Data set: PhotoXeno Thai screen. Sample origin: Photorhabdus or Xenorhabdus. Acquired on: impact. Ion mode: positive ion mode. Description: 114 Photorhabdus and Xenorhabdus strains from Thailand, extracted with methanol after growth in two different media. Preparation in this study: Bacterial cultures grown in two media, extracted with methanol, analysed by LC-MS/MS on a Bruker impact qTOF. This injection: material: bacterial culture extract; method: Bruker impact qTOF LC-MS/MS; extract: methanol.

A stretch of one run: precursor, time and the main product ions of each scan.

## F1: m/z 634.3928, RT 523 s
mass/charge  Height
116.070  193
129.102  208
143.080  148
186.149  167
187.107  104
196.134  115
214.144  239
253.154  276
258.145  1000
259.147  145
271.165  145
342.239  422
357.213  253
370.233  976
371.236  248
470.299  190
483.317  604
484.320  159
527.830  149
528.330  93
571.344  219
596.402  147

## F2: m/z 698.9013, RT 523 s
mass/charge  Height
143.117  45
186.150  32
187.109  49
196.132  34
201.123  33
267.169  56
281.184  65
297.154  37
329.184  33
347.676  35
384.247  39
398.266  36
664.882  36
673.888  51
676.893  38
677.396  40
681.870  31
695.896  542
696.397  391
696.902  160
697.399  66
698.904  1000

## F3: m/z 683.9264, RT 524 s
mass/charge  Height
187.108  551
201.123  382
214.143  195
267.170  166
281.186  812
299.197  493
329.181  958
330.184  183
342.239  188
343.197  230
370.233  365
370.269  226
384.247  408
398.264  1000
399.266  270
428.249  171
483.317  213
511.351  387
512.348  162
577.363  172
581.348  169
624.432  210

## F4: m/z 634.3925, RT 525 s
mass/charge  Height
116.070  192
129.101  354
143.081  230
187.106  193
214.144  258
232.130  264
253.156  223
258.144  837
271.164  242
281.188  140
299.198  147
316.188  174
342.240  362
343.242  140
357.212  243
370.235  1000
371.236  271
398.264  191
483.316  698
484.320  219
527.828  177
571.346  201

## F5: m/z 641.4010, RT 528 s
mass/charge  Height
116.069  154
143.081  128
143.116  213
187.107  104
196.133  124
258.145  925
259.147  141
267.170  741
268.172  148
285.180  447
298.176  152
316.187  103
356.254  292
357.213  250
384.249  1000
385.251  266
497.333  654
498.335  195
534.837  141
571.344  152
610.416  168
637.547  113

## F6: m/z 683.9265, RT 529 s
mass/charge  Height
143.117  177
201.123  716
214.144  247
267.170  787
281.186  241
285.181  390
299.197  191
329.182  285
343.197  987
356.254  290
370.235  240
384.249  1000
385.252  205
398.265  310
442.266  208
497.332  507
498.337  149
511.349  171
577.364  153
577.864  146
610.415  160
683.934  145

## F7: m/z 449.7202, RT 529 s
mass/charge  Height
278.117  35
319.150  28
327.651  353
328.153  143
328.657  28
336.657  101
337.160  73
341.160  46
350.654  323
351.156  153
351.659  58
356.125  32
368.182  30
377.186  398
377.687  112
378.191  34
391.182  43
400.189  1000
400.690  425
401.190  145
426.722  32
449.724  401

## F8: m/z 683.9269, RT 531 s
mass/charge  Height
143.117  123
196.133  87
201.123  407
214.144  83
267.170  602
268.173  100
272.160  87
285.181  392
343.197  730
344.201  122
356.254  273
384.249  1000
385.251  236
442.266  212
497.333  568
498.335  169
555.350  81
577.363  119
577.865  74
610.416  197
656.397  142
683.933  118

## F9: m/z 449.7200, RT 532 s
mass/charge  Height
318.161  12
327.651  49
328.154  19
336.656  36
341.163  16
350.655  91
351.155  47
358.669  15
377.186  173
377.691  68
378.190  29
379.181  12
391.186  24
391.689  16
400.189  705
400.690  261
401.191  104
401.695  47
402.183  17
408.204  21
440.719  17
449.723  1000

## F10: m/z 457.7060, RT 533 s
mass/charge  Height
118.084  100
190.125  90
286.106  72
336.138  276
337.141  131
376.168  119
384.672  58
385.172  1000
385.674  483
386.174  498
386.676  226
387.172  169
387.670  109
388.682  58
408.176  102
408.675  98
434.707  102
435.208  75
435.707  79
444.346  139
453.345  67
457.710  556

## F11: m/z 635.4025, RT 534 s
mass/charge  Height
143.080  137
143.117  176
171.113  108
175.108  115
196.132  126
214.145  112
246.145  890
247.147  124
267.170  726
268.174  115
285.181  391
298.178  115
316.187  94
345.213  186
356.254  255
384.249  1000
385.251  162
497.333  482
498.335  163
528.835  115
559.346  116
610.417  160

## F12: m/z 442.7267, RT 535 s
mass/charge  Height
118.084  260
129.102  485
142.089  349
173.129  266
190.123  588
217.155  292
245.184  375
301.153  552
319.661  365
320.661  390
321.147  266
361.181  307
369.200  443
369.701  390
370.190  698
393.180  1000
393.684  776
408.207  390
422.332  385
429.853  266
435.257  396
440.342  302

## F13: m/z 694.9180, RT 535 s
mass/charge  Height
196.135  86
201.123  576
214.144  152
267.170  427
285.181  244
343.198  204
356.252  220
365.179  218
384.249  604
385.251  169
464.250  80
497.333  260
552.837  91
553.338  80
588.355  170
588.852  90
594.863  79
610.414  85
629.869  83
630.372  76
678.371  85
694.920  1000

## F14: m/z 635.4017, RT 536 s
mass/charge  Height
143.081  134
143.117  137
171.112  102
196.133  140
246.145  844
247.148  183
267.170  654
268.172  107
285.181  470
298.175  121
316.185  116
345.212  271
356.255  273
384.249  1000
385.252  253
458.294  106
497.334  558
498.332  129
528.837  152
529.338  153
559.346  184
610.419  181

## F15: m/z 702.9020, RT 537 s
mass/charge  Height
116.068  38
144.086  29
213.126  29
215.121  30
285.183  44
336.140  29
347.677  30
357.210  36
384.249  44
385.256  40
514.175  28
640.848  29
671.887  33
672.895  26
680.898  50
683.915  29
684.895  30
694.952  28
699.410  66
699.898  29
700.403  30
702.904  1000

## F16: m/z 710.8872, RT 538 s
mass/charge  Height
193.134  310
201.124  252
257.196  374
301.156  271
324.293  271
356.151  271
356.258  245
392.196  323
408.677  284
409.177  290
495.268  297
503.789  342
567.042  252
597.702  284
651.392  303
672.875  303
689.374  452
691.414  271
706.409  1000
706.912  619
707.413  323
707.916  452

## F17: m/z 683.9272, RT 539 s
mass/charge  Height
187.108  122
196.132  111
201.123  560
267.170  546
285.180  221
329.182  162
343.197  660
356.255  160
370.233  191
384.248  1000
385.251  250
400.190  107
442.267  242
483.315  139
497.334  335
498.336  160
610.420  270
656.394  123
680.863  318
681.367  330
681.863  414
682.363  250

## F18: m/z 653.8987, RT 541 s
mass/charge  Height
129.101  340
172.133  163
182.117  132
187.107  98
200.128  229
214.143  104
239.140  354
253.155  180
257.150  169
328.223  298
329.183  252
329.224  109
338.230  469
356.218  1000
357.221  297
370.232  193
469.301  464
470.305  191
483.315  96
554.343  176
554.849  163
653.904  136

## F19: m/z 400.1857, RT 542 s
mass/charge  Height
101.001  139
119.084  1000
131.047  165
132.102  173
135.079  143
137.039  160
145.099  143
190.121  181
203.040  190
236.205  148
247.033  211
310.741  143
326.662  152
327.667  148
331.203  186
335.722  143
354.194  152
389.263  152
393.219  194
396.219  203
397.222  173
400.186  616

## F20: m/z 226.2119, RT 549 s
mass/charge  Height
95.084  1000
97.968  239
98.960  230
109.099  389
117.935  146
118.063  173
119.934  150
125.070  332
126.021  155
126.062  137
129.067  243
133.983  168
134.953  199
139.039  133
146.080  137
150.993  133
175.150  142
177.051  199
181.097  217
184.204  173
186.221  137
196.973  173

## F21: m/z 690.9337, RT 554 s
mass/charge  Height
143.118  185
187.106  320
196.131  171
197.133  193
201.125  284
253.156  200
267.170  182
271.165  160
284.197  211
298.176  164
343.195  298
344.196  269
356.254  178
371.224  160
384.248  480
437.191  1000
456.280  316
470.094  160
497.333  280
576.327  149
688.864  316
689.376  236

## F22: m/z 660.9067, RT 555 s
mass/charge  Height
143.117  133
172.132  115
182.118  135
186.149  99
187.108  111
200.128  109
253.155  722
254.157  145
271.165  455
329.181  246
342.238  408
343.242  108
370.234  1000
371.236  184
428.249  144
483.317  383
484.322  111
554.342  136
561.351  192
561.857  92
651.902  115
660.906  122

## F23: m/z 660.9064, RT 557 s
mass/charge  Height
129.102  262
186.148  148
187.108  90
196.133  91
214.144  253
253.155  486
254.158  75
271.166  220
329.182  176
342.238  411
343.240  79
370.233  1000
371.236  200
428.251  97
483.317  466
484.320  110
525.831  67
554.342  234
554.845  162
651.905  105
652.406  90
660.911  171

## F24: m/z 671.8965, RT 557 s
mass/charge  Height
129.102  278
186.149  254
196.133  112
214.144  349
253.154  362
271.166  175
342.238  291
343.241  61
370.234  692
371.239  157
483.317  279
487.288  138
487.790  69
536.825  137
537.325  63
565.332  298
565.836  196
566.335  87
572.340  68
662.897  120
663.396  92
671.898  1000

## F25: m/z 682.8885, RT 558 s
mass/charge  Height
129.102  14
253.154  18
342.241  12
370.237  24
497.332  12
643.821  11
648.860  18
658.376  14
661.376  11
661.882  11
665.860  11
670.878  12
671.379  12
671.896  19
672.406  15
673.397  13
673.888  13
679.884  643
680.386  526
680.533  11
680.886  237
682.893  1000

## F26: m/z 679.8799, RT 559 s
mass/charge  Height
186.149  16
253.153  14
267.171  15
329.180  27
342.242  14
370.232  25
483.319  13
487.293  17
565.338  17
628.861  16
648.865  19
657.876  15
658.375  23
660.880  29
661.388  12
670.873  17
671.379  22
671.903  49
672.406  21
672.892  13
673.389  18
679.884  1000

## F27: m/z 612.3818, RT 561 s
mass/charge  Height
95.084  309
129.101  965
143.082  178
157.097  247
160.107  158
186.149  445
196.132  680
214.144  704
232.128  755
253.155  1000
271.164  351
280.163  188
298.173  156
324.228  249
331.197  364
342.239  476
343.242  144
352.223  174
370.235  769
371.239  184
483.315  320
505.815  171

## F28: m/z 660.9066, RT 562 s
mass/charge  Height
129.101  224
186.148  164
187.107  76
196.133  81
214.144  265
253.155  435
271.165  229
329.182  164
342.239  398
343.243  80
370.233  1000
371.237  175
428.251  75
483.317  478
484.320  131
525.832  78
554.342  278
554.844  162
596.400  68
651.905  94
652.406  73
660.910  157

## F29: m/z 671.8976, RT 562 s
mass/charge  Height
129.101  181
186.148  203
196.133  68
214.145  254
253.155  387
271.164  187
342.239  295
370.233  706
371.235  189
483.318  302
484.322  72
487.289  188
487.794  108
536.824  138
537.324  70
565.334  302
565.832  163
566.336  83
641.387  61
662.895  153
663.398  72
671.900  1000

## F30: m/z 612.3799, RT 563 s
mass/charge  Height
129.101  533
157.097  184
186.148  372
196.133  145
214.144  813
232.130  288
253.156  571
270.182  151
271.164  242
331.199  250
342.237  621
370.233  1000
371.235  224
483.316  560
484.323  153
497.312  117
505.813  257
506.317  102
603.383  127
603.885  99
605.386  96
612.385  156

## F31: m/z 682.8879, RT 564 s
mass/charge  Height
119.085  31
129.102  19
187.108  22
252.268  44
253.153  26
270.280  119
370.230  32
384.252  19
437.197  39
483.319  21
629.360  18
648.865  32
651.874  17
657.868  25
670.875  24
671.382  23
679.884  798
680.385  542
680.471  17
680.886  234
681.386  110
682.892  1000

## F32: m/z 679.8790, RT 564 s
mass/charge  Height
119.085  30
214.146  21
252.267  35
270.277  154
285.188  20
329.183  31
331.667  22
370.232  49
370.330  16
415.211  20
436.245  17
437.194  72
438.196  17
627.352  21
634.365  18
657.867  26
671.374  21
671.905  17
672.400  22
672.908  22
673.395  23
679.884  1000

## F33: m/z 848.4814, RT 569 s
mass/charge  Height
120.080  66
155.117  65
183.113  45
190.123  29
217.154  25
218.117  32
282.181  36
301.155  127
302.158  28
319.165  31
399.260  28
418.233  21
420.228  66
448.223  62
466.233  23
611.354  80
612.357  36
629.365  101
630.367  42
749.418  47
846.470  40
848.484  1000

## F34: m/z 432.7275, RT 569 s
mass/charge  Height
129.101  30
143.116  34
190.123  74
297.242  99
311.159  34
313.163  39
319.664  70
324.162  48
333.661  100
334.162  29
360.194  115
360.697  44
361.194  34
362.191  86
383.198  692
383.700  296
384.205  34
384.703  37
385.203  37
420.739  34
429.314  30
432.732  1000

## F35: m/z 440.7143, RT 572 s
mass/charge  Height
120.079  732
129.102  299
169.129  209
190.122  1000
191.127  271
270.131  190
297.244  374
303.121  257
319.662  916
320.165  604
320.652  198
328.669  489
329.171  257
338.185  262
369.195  813
369.699  562
370.196  444
392.202  397
393.680  201
435.255  229
437.193  925
438.196  472

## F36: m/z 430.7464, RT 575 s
mass/charge  Height
120.080  979
121.084  93
169.133  261
171.149  76
183.113  82
190.123  1000
191.126  130
197.128  151
199.144  104
217.155  295
218.117  393
231.113  88
296.197  79
301.155  936
302.158  184
302.186  89
314.207  70
317.684  77
319.165  98
330.181  69
401.254  80
420.228  105

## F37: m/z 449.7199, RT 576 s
mass/charge  Height
318.164  14
328.153  37
328.658  25
336.654  43
337.157  18
341.157  37
350.655  136
351.156  69
367.698  16
368.175  22
370.696  15
377.186  190
377.688  72
378.190  47
379.186  14
400.188  849
400.690  316
401.191  61
401.690  23
402.190  19
440.716  22
449.723  1000

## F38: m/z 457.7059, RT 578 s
mass/charge  Height
118.085  81
238.078  66
286.104  143
287.105  105
288.099  61
336.139  251
337.139  118
338.137  61
376.168  69
385.173  866
385.675  498
386.173  764
386.674  292
387.171  317
387.674  72
388.171  64
399.169  59
408.177  70
434.706  104
435.707  79
445.710  61
457.710  1000

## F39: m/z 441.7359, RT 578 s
mass/charge  Height
120.079  76
190.122  1000
191.126  146
218.117  266
219.122  86
279.136  78
301.154  68
319.663  277
320.163  100
320.665  90
328.668  143
329.169  67
361.194  66
369.197  682
369.700  475
370.196  229
378.212  83
392.202  236
392.704  232
393.202  138
427.740  124
441.736  1000

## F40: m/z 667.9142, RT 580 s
mass/charge  Height
143.117  172
186.149  119
187.107  91
196.133  197
214.143  178
267.170  878
268.174  138
285.181  507
286.185  85
329.184  190
356.254  309
357.257  70
384.249  1000
385.252  232
428.251  85
497.333  363
498.336  123
525.831  68
561.350  237
561.851  172
658.912  64
667.917  154

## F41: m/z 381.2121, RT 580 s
mass/charge  Height
97.099  18
105.068  23
117.069  60
129.069  32
130.085  38
131.085  135
132.101  1000
133.104  81
143.085  24
145.102  19
169.100  14
187.148  13
211.148  61
314.247  49
315.254  12
332.258  53
333.260  13
360.254  167
361.257  53
362.260  15
378.264  86
379.267  44

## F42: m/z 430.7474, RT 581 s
mass/charge  Height
120.080  921
169.133  255
171.150  72
183.113  79
190.122  1000
191.126  189
197.129  153
199.144  108
203.117  85
217.155  301
218.117  458
219.120  74
221.129  80
231.112  90
296.195  83
301.155  889
302.158  215
302.185  86
317.685  109
319.165  73
418.233  80
420.226  95

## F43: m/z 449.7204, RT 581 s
mass/charge  Height
238.254  23
311.259  128
312.265  22
327.653  82
328.156  44
336.660  39
337.158  21
341.661  21
350.654  132
351.151  25
351.657  21
377.189  157
377.685  77
378.187  52
399.700  22
400.188  606
400.688  245
401.191  54
401.687  34
440.716  24
442.731  35
449.723  1000

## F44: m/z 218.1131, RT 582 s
mass/charge  Height
107.048  154
112.086  118
113.960  113
118.038  109
122.102  140
134.958  136
135.042  136
138.999  131
141.034  172
149.044  127
156.972  113
156.993  113
158.049  199
170.097  109
174.126  113
189.071  217
190.084  190
191.085  1000
192.093  317
192.119  154
193.098  186
215.079  158

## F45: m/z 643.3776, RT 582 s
mass/charge  Height
116.069  245
149.095  214
269.279  233
324.289  226
349.155  258
385.176  1000
385.678  289
385.691  283
400.183  296
400.693  409
436.739  358
450.222  321
450.726  598
457.708  245
458.208  289
458.712  616
459.222  277
459.707  233
476.152  220
524.504  333
526.304  226
617.845  245

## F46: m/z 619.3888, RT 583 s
mass/charge  Height
143.118  180
214.142  168
267.170  796
285.180  360
286.186  168
325.799  156
357.260  196
363.198  156
384.249  1000
384.277  156
385.172  260
385.249  220
387.716  236
395.182  204
406.755  152
439.740  168
449.724  236
450.720  256
457.707  328
522.333  156
541.692  164
564.407  176

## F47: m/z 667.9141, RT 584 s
mass/charge  Height
143.117  123
171.113  81
186.149  88
196.133  167
214.144  175
267.170  875
268.173  124
285.180  499
329.182  133
356.253  307
384.249  1000
385.252  211
428.251  91
497.333  415
498.336  125
525.832  95
561.350  285
561.852  161
562.353  81
610.416  68
658.913  96
667.918  177

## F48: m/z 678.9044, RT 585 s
mass/charge  Height
132.102  165
143.118  139
171.113  111
196.133  135
214.143  275
267.170  684
268.173  114
285.182  448
324.253  224
342.264  528
352.246  441
356.254  180
384.249  771
385.253  147
487.289  122
497.332  258
498.335  118
536.821  168
537.323  112
572.341  360
572.842  276
678.908  1000

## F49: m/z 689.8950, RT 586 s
mass/charge  Height
132.101  41
324.256  40
325.255  33
326.257  32
342.265  76
343.268  76
344.270  83
352.245  686
352.285  31
353.247  177
364.245  1000
365.249  186
547.468  20
579.345  23
679.897  21
686.412  22
686.892  384
687.047  19
687.393  222
687.896  175
688.395  55
689.900  329

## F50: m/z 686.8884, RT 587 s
mass/charge  Height
95.084  10
132.101  237
133.105  14
278.248  33
296.258  55
297.262  14
324.253  327
325.257  89
326.260  11
342.264  1000
343.267  234
344.269  42
686.891  44

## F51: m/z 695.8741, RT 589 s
mass/charge  Height
95.083  188
141.102  153
143.117  184
152.070  228
187.108  253
196.129  206
267.170  372
268.173  159
285.178  253
351.260  166
352.247  553
357.349  172
361.114  162
364.245  1000
365.251  175
602.816  156
685.391  166
686.360  191
691.408  200
691.903  191
693.902  322
695.879  584

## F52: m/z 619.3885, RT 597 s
mass/charge  Height
116.069  234
129.100  491
143.118  206
171.113  234
196.134  211
214.144  468
267.170  1000
284.196  275
285.179  519
304.127  206
326.247  216
357.251  229
384.249  550
386.163  234
395.179  211
449.726  220
456.732  248
465.723  280
497.332  725
512.830  275
513.566  220
610.380  234

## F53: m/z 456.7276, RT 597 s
mass/charge  Height
327.653  36
328.149  33
336.659  35
350.655  39
357.664  37
366.290  22
377.186  78
377.683  93
384.193  64
385.173  22
385.202  23
385.677  24
386.174  22
400.190  217
400.691  184
401.193  28
407.196  329
407.699  184
408.199  58
408.708  24
454.355  21
456.731  1000

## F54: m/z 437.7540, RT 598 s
mass/charge  Height
120.080  1000
121.082  92
169.133  282
171.147  92
183.113  94
186.091  62
190.122  318
197.128  237
199.143  77
203.117  59
204.138  281
217.154  97
218.117  112
221.128  128
231.113  59
232.134  54
299.258  147
301.155  567
302.159  137
315.169  323
319.165  67
401.254  56

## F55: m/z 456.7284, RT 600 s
mass/charge  Height
119.084  151
129.101  168
150.950  76
175.031  102
198.057  74
286.100  110
328.155  76
334.662  459
335.162  170
343.667  130
348.167  93
353.009  98
357.660  210
358.168  129
384.193  204
384.691  115
407.198  1000
407.698  282
408.201  146
433.250  108
442.138  81
456.731  501

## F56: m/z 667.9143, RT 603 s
mass/charge  Height
143.117  147
171.113  87
186.149  74
187.108  70
196.133  168
214.143  164
267.170  851
268.174  124
285.181  472
329.182  153
356.254  294
357.258  63
384.249  1000
385.252  203
428.251  61
497.333  383
498.335  94
525.831  77
561.351  230
561.852  129
610.417  70
667.919  115

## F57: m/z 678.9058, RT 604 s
mass/charge  Height
114.053  63
143.117  240
171.112  159
186.149  165
187.107  107
196.134  521
214.145  261
267.171  1000
268.174  182
284.199  63
285.181  392
286.186  64
356.256  224
384.248  482
385.254  109
487.289  67
497.332  94
536.822  79
537.326  94
572.340  203
572.841  91
678.906  268

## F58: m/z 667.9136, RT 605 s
mass/charge  Height
143.117  129
171.113  92
186.148  88
196.133  173
214.144  175
267.170  839
268.173  117
285.181  450
286.183  75
329.182  143
356.253  337
357.256  65
384.249  1000
385.252  202
428.250  78
497.334  416
498.335  126
525.832  98
561.351  242
561.852  149
658.914  81
667.918  136

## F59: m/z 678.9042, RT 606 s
mass/charge  Height
143.117  145
171.113  113
186.148  174
196.133  184
214.142  187
267.170  1000
268.172  200
285.181  521
356.254  239
357.257  81
384.249  859
385.254  189
487.288  181
497.333  322
498.334  109
536.819  161
537.325  83
572.338  266
572.843  149
573.342  86
670.404  106
678.907  871

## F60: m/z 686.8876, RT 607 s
mass/charge  Height
95.085  49
186.147  38
196.133  77
214.144  56
267.170  185
268.176  27
285.180  46
326.243  25
350.101  57
356.255  33
384.251  63
403.233  30
548.474  27
579.849  35
580.332  31
664.876  69
667.888  36
668.378  30
677.881  33
678.382  38
678.889  39
686.892  1000
